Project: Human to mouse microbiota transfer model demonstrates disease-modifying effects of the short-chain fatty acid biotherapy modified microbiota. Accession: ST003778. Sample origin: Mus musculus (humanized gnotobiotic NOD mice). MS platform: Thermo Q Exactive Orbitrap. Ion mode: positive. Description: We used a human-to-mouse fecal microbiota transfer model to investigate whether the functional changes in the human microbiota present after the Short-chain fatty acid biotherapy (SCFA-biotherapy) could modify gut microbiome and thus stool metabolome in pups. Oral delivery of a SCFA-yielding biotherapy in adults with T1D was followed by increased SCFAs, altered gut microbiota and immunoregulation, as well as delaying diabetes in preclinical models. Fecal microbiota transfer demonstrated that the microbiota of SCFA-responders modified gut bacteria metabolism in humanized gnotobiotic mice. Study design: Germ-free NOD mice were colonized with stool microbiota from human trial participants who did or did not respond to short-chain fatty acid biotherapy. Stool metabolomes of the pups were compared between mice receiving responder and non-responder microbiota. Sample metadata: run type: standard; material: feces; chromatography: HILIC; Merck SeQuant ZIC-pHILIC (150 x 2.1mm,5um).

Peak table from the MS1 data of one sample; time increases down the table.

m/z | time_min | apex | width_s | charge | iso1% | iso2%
236.0727 | 26.98 | 2.5e5 | 188 | - | - | -
342.8614 | 26.98 | 1.1e5 | 27 | - | - | -
412.8283 | 27.00 | 1.1e5 | 4 | - | - | -
212.1230 | 27.01 | 4.2e5 | 43 | - | - | -
234.9182 | 27.01 | 1.2e5 | 15 | - | - | -
168.0696 | 27.03 | 1.8e5 | 165 | - | - | -
117.9813 | 27.03 | 1.3e5 | 18 | - | - | -
335.1453 | 27.05 | 9.0e4 | 5 | - | - | -
209.0694 | 27.06 | 2.0e5 | 10 | - | - | -
204.1110 | 27.06 | 1.8e5 | 13 | - | - | -
148.0396 | 27.06 | 1.4e5 | 17 | - | - | -
220.8880 | 27.06 | 9.8e4 | 6 | - | - | -
188.0325 | 27.06 | 9.4e4 | 10 | - | - | -
193.0953 | 27.08 | 4.9e5 | 6 | - | - | -
310.0757 | 27.08 | 2.5e5 | 8 | - | - | -
88.0755 | 27.08 | 2.2e5 | 12 | - | - | -
261.1215 | 27.08 | 2.2e5 | 10 | - | - | -
121.0399 | 27.08 | 1.5e5 | 9 | - | - | -
156.0771 | 27.08 | 1.4e5 | 36 | - | - | -
212.0097 | 27.08 | 1.2e5 | 9 | - | - | -
332.1860 | 27.08 | 1.2e5 | 10 | - | - | -
328.2122 | 27.08 | 1.2e5 | 10 | - | - | -
299.1622 | 27.09 | 4.9e5 | 8 | 1 | 19 | -
182.0241 | 27.09 | 4.2e5 | 187 | - | - | -
159.0082 | 27.09 | 3.3e5 | 128 | - | - | -
311.1855 | 27.09 | 1.9e5 | 10 | - | - | -
246.2066 | 27.09 | 1.5e5 | 10 | - | - | -
262.1441 | 27.09 | 1.4e5 | 11 | - | - | -
195.0658 | 27.09 | 9.6e4 | 16 | - | - | -
139.0505 | 27.11 | 5.9e5 | 10 | - | - | -
212.1123 | 27.11 | 5.4e5 | 26 | - | - | -
295.1910 | 27.11 | 4.7e5 | 9 | 1 | 19 | -
212.9291 | 27.11 | 2.4e5 | 10 | - | - | -
398.2545 | 27.11 | 9.4e4 | 5 | - | - | -
137.0600 | 27.13 | 5.1e5 | 11 | - | - | -
244.1909 | 27.13 | 3.5e5 | 10 | - | - | -
99.9707 | 27.13 | 3.3e5 | 130 | - | - | -
167.0345 | 27.13 | 2.2e5 | 11 | - | - | -
352.9088 | 27.13 | 2.1e5 | 8 | - | - | -
197.9543 | 27.13 | 2.0e5 | 9 | - | - | -
212.1802 | 27.13 | 1.7e5 | 34 | - | - | -
125.1075 | 27.13 | 1.5e5 | 8 | - | - | -
333.1674 | 27.13 | 1.4e5 | 8 | - | - | -
471.3545 | 27.13 | 1.3e5 | 74 | - | - | -
204.0357 | 27.13 | 1.2e5 | 8 | - | - | -
326.2325 | 27.13 | 1.1e5 | 9 | - | - | -
276.9287 | 27.13 | 1.1e5 | 8 | - | - | -
292.9039 | 27.13 | 1.0e5 | 7 | - | - | -
264.1596 | 27.13 | 9.8e4 | 11 | - | - | -
116.0708 | 27.14 | 3.4e5 | 29 | - | - | -
290.9062 | 27.14 | 3.1e5 | 10 | - | - | -
140.0820 | 27.14 | 2.8e5 | 16 | - | - | -
168.9986 | 27.14 | 2.7e5 | 11 | - | - | -
275.9318 | 27.14 | 2.3e5 | 9 | - | - | -
142.0978 | 27.14 | 1.8e5 | 9 | - | - | -
98.0714 | 27.14 | 1.8e5 | 12 | - | - | -
115.0868 | 27.14 | 1.6e5 | 12 | - | - | -
116.0820 | 27.14 | 1.5e5 | 9 | - | - | -
114.0664 | 27.14 | 1.4e5 | 9 | - | - | -
269.2114 | 27.14 | 1.4e5 | 10 | - | - | -
143.1182 | 27.14 | 1.4e5 | 8 | - | - | -
128.0821 | 27.14 | 1.3e5 | 11 | - | - | -
465.2052 | 27.14 | 1.3e5 | 7 | - | - | -
175.1122 | 27.14 | 1.2e5 | 11 | - | - | -
275.1641 | 27.14 | 1.0e5 | 5 | - | - | -
246.1337 | 27.14 | 9.5e4 | 9 | - | - | -
140.9594 | 27.14 | 9.3e4 | 7 | - | - | -
132.0658 | 27.14 | 8.9e4 | 12 | - | - | -
126.1028 | 27.16 | 5.1e5 | 11 | - | - | -
101.0711 | 27.16 | 5.0e5 | 10 | - | - | -
128.1185 | 27.16 | 3.3e5 | 8 | - | - | -
182.0819 | 27.16 | 3.2e5 | 18 | - | - | -
85.0761 | 27.16 | 3.1e5 | 13 | - | - | -
124.0872 | 27.16 | 2.7e5 | 11 | - | - | -
273.0762 | 27.16 | 2.4e5 | 6 | - | - | -
117.0660 | 27.16 | 2.4e5 | 19 | - | - | -
136.0219 | 27.16 | 2.1e5 | 16 | - | - | -
281.1283 | 27.16 | 2.1e5 | 8 | - | - | -
87.0918 | 27.16 | 2.0e5 | 6 | - | - | -
111.0919 | 27.16 | 1.9e5 | 11 | - | - | -
132.1022 | 27.16 | 1.6e5 | 11 | - | - | -
294.1819 | 27.16 | 1.5e5 | 8 | - | - | -
293.1749 | 27.16 | 1.4e5 | 12 | - | - | -
133.0974 | 27.16 | 1.4e5 | 11 | - | - | -
183.0407 | 27.16 | 1.2e5 | 9 | - | - | -
130.0978 | 27.16 | 1.2e5 | 8 | - | - | -
141.1025 | 27.16 | 1.1e5 | 10 | - | - | -
190.1443 | 27.16 | 1.1e5 | 14 | - | - | -
145.1339 | 27.17 | 2.0e5 | 8 | - | - | -
177.0916 | 27.17 | 1.2e5 | 22 | - | - | -
137.0817 | 27.17 | 1.2e5 | 8 | - | - | -
139.0982 | 27.17 | 1.0e5 | 8 | - | - | -
117.1024 | 27.17 | 8.8e4 | 20 | - | - | -
486.0197 | 27.19 | 2.1e5 | 6 | - | - | -
107.9669 | 27.19 | 2.0e5 | 10 | - | - | -
236.0066 | 27.19 | 1.1e5 | 7 | - | - | -
196.0971 | 27.19 | 9.5e4 | 6 | - | - | -
318.9392 | 27.20 | 4.9e5 | 8 | - | - | -
391.9604 | 27.20 | 4.2e5 | 7 | - | - | -
88.0757 | 27.20 | 3.0e5 | 19 | - | - | -
312.9871 | 27.20 | 2.1e5 | 7 | - | - | -
400.8879 | 27.20 | 1.4e5 | 7 | - | - | -
195.0885 | 27.20 | 1.4e5 | 9 | - | - | -
129.0661 | 27.20 | 1.2e5 | 11 | - | - | -
114.0551 | 27.20 | 1.2e5 | 11 | - | - | -
209.0924 | 27.20 | 1.2e5 | 8 | - | - | -
179.1072 | 27.22 | 4.7e5 | 108 | - | - | -
174.0013 | 27.22 | 1.8e5 | 12 | - | - | -
295.9731 | 27.22 | 1.7e5 | 7 | - | - | -
163.1120 | 27.22 | 1.6e5 | 7 | - | - | -
99.0554 | 27.22 | 1.4e5 | 12 | - | - | -
308.5688 | 27.24 | 1.7e5 | 7 | - | - | -
154.0865 | 27.24 | 1.5e5 | 9 | - | - | -
158.0815 | 27.24 | 1.4e5 | 11 | - | - | -
186.1494 | 27.24 | 1.3e5 | 5 | - | - | -
159.1129 | 27.25 | 2.1e5 | 9 | - | - | -
233.9681 | 27.25 | 1.6e5 | 8 | - | - | -
107.0705 | 27.27 | 1.5e5 | 9 | - | - | -
100.0395 | 27.27 | 1.3e5 | 8 | - | - | -
271.2266 | 27.28 | 5.5e5 | 16 | - | - | -
299.2210 | 27.28 | 2.4e5 | 7 | - | - | -
251.1639 | 27.28 | 2.1e5 | 17 | - | - | -
111.0443 | 27.28 | 1.8e5 | 9 | - | - | -
196.1697 | 27.28 | 1.7e5 | 6 | - | - | -
185.1544 | 27.30 | 2.3e5 | 9 | - | - | -
152.1284 | 27.30 | 1.9e5 | 11 | - | - | -
461.8581 | 27.31 | 2.1e5 | 6 | - | - | -
253.2170 | 27.31 | 1.6e5 | 8 | - | - | -
142.0866 | 27.33 | 3.6e5 | 6 | - | - | -
135.1171 | 27.33 | 2.9e5 | 9 | - | - | -
340.5946 | 27.33 | 2.0e5 | 5 | - | - | -
355.7505 | 27.34 | 5.1e5 | 3 | - | - | -
339.7537 | 27.34 | 3.4e5 | 6 | - | - | -
299.2585 | 27.34 | 3.4e5 | 8 | - | - | -
139.1120 | 27.34 | 1.8e5 | 10 | - | - | -
449.9124 | 27.36 | 4.9e5 | 13 | - | - | -
127.0868 | 27.36 | 3.4e5 | 17 | - | - | -
293.2233 | 27.36 | 3.2e5 | 5 | - | - | -
182.1539 | 27.36 | 3.1e5 | 8 | - | - | -
127.1120 | 27.36 | 2.9e5 | 7 | - | - | -
195.1023 | 27.37 | 5.4e5 | 225 | - | - | -
432.8865 | 27.37 | 5.1e5 | 13 | - | - | -
255.2074 | 27.37 | 4.7e5 | 23 | - | - | -
242.1755 | 27.39 | 5.3e5 | 14 | - | - | -
209.1905 | 27.39 | 4.6e5 | 11 | - | - | -
303.2078 | 27.39 | 4.5e5 | 29 | - | - | -
268.1913 | 27.39 | 4.3e5 | 6 | - | - | -
129.1276 | 27.39 | 4.3e5 | 15 | - | - | -
191.1799 | 27.39 | 4.0e5 | 9 | - | - | -
212.1751 | 27.39 | 3.2e5 | 11 | - | - | -
177.1279 | 27.40 | 5.9e5 | 43 | - | - | -
399.2517 | 27.40 | 5.4e5 | 14 | - | - | -
213.1780 | 27.40 | 5.2e5 | 13 | - | - | -
445.9179 | 27.40 | 4.9e5 | 10 | - | - | -
339.2514 | 27.40 | 4.5e5 | 10 | - | - | -
145.0973 | 27.40 | 3.5e5 | 30 | - | - | -
217.1804 | 27.42 | 5.7e5 | 22 | - | - | -
100.0758 | 27.42 | 5.5e5 | 29 | - | - | -
167.0535 | 27.42 | 4.9e5 | 57 | - | - | -
111.1170 | 27.42 | 4.9e5 | 17 | - | - | -
170.1180 | 27.42 | 4.8e5 | 32 | - | - | -
308.2802 | 27.42 | 4.7e5 | 17 | - | - | -
311.2332 | 27.42 | 4.6e5 | 9 | - | - | -
236.1648 | 27.42 | 4.4e5 | 12 | - | - | -
196.1700 | 27.42 | 4.3e5 | 14 | - | - | -
229.1910 | 27.42 | 3.9e5 | 9 | - | - | -
153.1278 | 27.42 | 3.5e5 | 13 | - | - | -
158.1180 | 27.42 | 3.4e5 | 9 | - | - | -
225.1857 | 27.42 | 3.1e5 | 7 | - | - | -
157.1339 | 27.43 | 4.9e5 | 20 | - | - | -
173.1290 | 27.43 | 4.8e5 | 20 | - | - | -
215.1653 | 27.43 | 4.5e5 | 14 | - | - | -
164.0716 | 27.43 | 4.2e5 | 10 | - | - | -
287.2219 | 27.45 | 5.9e5 | 15 | - | - | -
198.1857 | 27.45 | 5.7e5 | 32 | - | - | -
217.1587 | 27.45 | 4.9e5 | 23 | - | - | -
191.1646 | 27.45 | 4.7e5 | 9 | - | - | -
199.1804 | 27.45 | 4.5e5 | 19 | - | - | -
352.3065 | 27.45 | 4.3e5 | 13 | - | - | -
193.1340 | 27.45 | 4.2e5 | 16 | - | - | -
109.1013 | 27.45 | 4.2e5 | 27 | - | - | -
232.1811 | 27.45 | 4.1e5 | 17 | - | - | -
251.1646 | 27.45 | 4.0e5 | 6 | - | - | -
118.0653 | 27.45 | 3.7e5 | 7 | - | - | -
352.2532 | 27.47 | 5.8e5 | 15 | - | - | -
286.3108 | 27.47 | 5.7e5 | 14 | - | - | -
155.1070 | 27.47 | 5.2e5 | 33 | - | - | -
280.2643 | 27.47 | 5.1e5 | 24 | - | - | -
452.3567 | 27.47 | 4.7e5 | 16 | - | - | -
339.3451 | 27.47 | 4.4e5 | 5 | - | - | -
183.1132 | 27.47 | 3.9e5 | 9 | - | - | -
224.1006 | 27.48 | 5.9e5 | 25 | - | - | -
371.3277 | 27.48 | 5.8e5 | 13 | - | - | -
240.1598 | 27.48 | 5.5e5 | 14 | - | - | -
200.0745 | 27.48 | 5.0e5 | 24 | - | - | -
205.0865 | 27.48 | 4.7e5 | 17 | - | - | -
116.0708 | 27.48 | 3.9e5 | 20 | - | - | -
344.1572 | 27.50 | 5.9e5 | 18 | - | - | -
222.1127 | 27.50 | 5.6e5 | 49 | - | - | -
100.1091 | 27.50 | 5.3e5 | 42 | - | - | -
